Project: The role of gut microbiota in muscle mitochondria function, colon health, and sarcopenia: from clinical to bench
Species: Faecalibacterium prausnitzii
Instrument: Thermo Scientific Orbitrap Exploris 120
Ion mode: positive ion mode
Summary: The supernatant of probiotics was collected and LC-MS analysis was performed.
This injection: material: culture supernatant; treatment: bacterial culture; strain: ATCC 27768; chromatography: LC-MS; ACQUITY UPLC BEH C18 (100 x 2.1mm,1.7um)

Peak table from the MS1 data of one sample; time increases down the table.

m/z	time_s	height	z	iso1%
841.5	141	3.2e5	-	-
471.2	141	3.1e5	-	-
842.0	141	3.0e5	-	-
716.9	141	2.4e5	-	-
98.8	141	2.5e6	-	-
927.4	141	2.4e6	1	52
365.2	141	2.2e6	-	-
352.2	141	1.7e6	1	21
98.9	141	1.2e6	-	-
135.1	141	1.1e6	-	-
455.2	141	1.1e6	-	-
512.3	141	1.0e6	-	-
345.1	141	9.8e5	-	-
524.3	141	8.2e5	-	-
528.3	141	8.1e5	-	-
101.3	141	7.9e5	-	-
496.3	141	7.4e5	-	-
401.3	141	6.8e5	-	-
613.4	141	6.2e5	-	-
760.5	141	6.2e5	-	-
101.4	141	3.9e5	-	-
758.4	141	3.5e5	-	-
472.3	141	3.5e5	-	-
712.4	141	3.4e5	-	-
260.2	141	3.0e5	-	-
646.4	141	2.9e5	-	-
867.5	141	2.8e5	-	-
792.4	141	2.6e5	1	62
814.5	141	2.4e5	-	-
166.1	142	1.8e6	-	-
564.3	142	1.7e6	1	26
167.1	142	1.5e6	-	-
538.3	142	1.4e6	-	-
338.2	142	8.8e5	-	-
677.3	142	7.9e5	-	-
669.4	142	7.7e5	-	-
371.2	142	4.3e5	-	-
709.4	142	4.3e5	-	-
172.1	142	3.6e5	-	-
608.3	142	3.6e5	-	-
949.5	142	2.6e5	-	-
120.1	143	1.4e6	-	-
590.3	143	1.3e6	-	-
610.3	143	6.8e5	-	-
588.3	143	5.5e5	-	-
497.2	143	5.0e5	-	-
963.5	143	3.2e5	-	-
249.1	143	2.9e5	-	-
693.4	143	2.8e5	-	-
988.5	143	1.9e6	1	57
493.2	143	1.8e6	-	-
516.3	143	1.4e6	-	-
674.3	143	6.6e5	-	-
521.2	143	6.6e5	-	-
1010.5	143	6.5e5	1	69
70.7	143	5.7e5	-	-
543.2	143	5.2e5	-	-
626.2	143	3.6e5	-	-
663.3	143	2.8e5	-	-
546.3	144	2.5e6	1	27
477.3	144	2.2e6	1	35
658.3	144	2.2e6	1	43
601.4	144	1.9e6	-	-
520.3	144	1.4e6	1	36
336.2	144	8.3e5	-	-
544.3	144	6.0e5	-	-
694.4	144	5.1e5	1	43
90.1	144	4.7e5	-	-
198.1	144	4.1e5	-	-
566.3	144	3.1e5	-	-
575.4	145	2.2e6	1	60
550.3	145	2.1e6	-	-
615.4	145	1.9e6	1	31
310.2	145	1.6e6	-	-
251.1	145	1.5e6	-	-
197.1	145	1.5e6	-	-
207.1	145	1.1e6	-	-
605.4	145	9.3e5	1	39
641.4	145	7.6e5	-	-
597.4	145	7.5e5	-	-
580.3	145	7.4e5	-	-
303.2	145	6.4e5	-	-
611.1	145	3.2e5	-	-
488.3	145	3.0e5	-	-
356.2	145	2.9e5	-	-
783.0	145	2.8e5	-	-
364.2	145	2.8e5	-	-
805.0	145	2.4e5	-	-
346.2	145	2.3e5	-	-
675.4	145	1.8e6	1	37
421.2	145	1.4e6	-	-
661.4	145	1.1e6	1	35
195.1	145	1.1e6	-	-
592.3	145	1.1e6	1	34
340.2	145	1.1e6	-	-
403.3	145	9.6e5	-	-
726.5	145	8.8e5	1	36
589.4	145	8.2e5	-	-
645.4	145	8.0e5	-	-
686.4	145	7.8e5	1	47
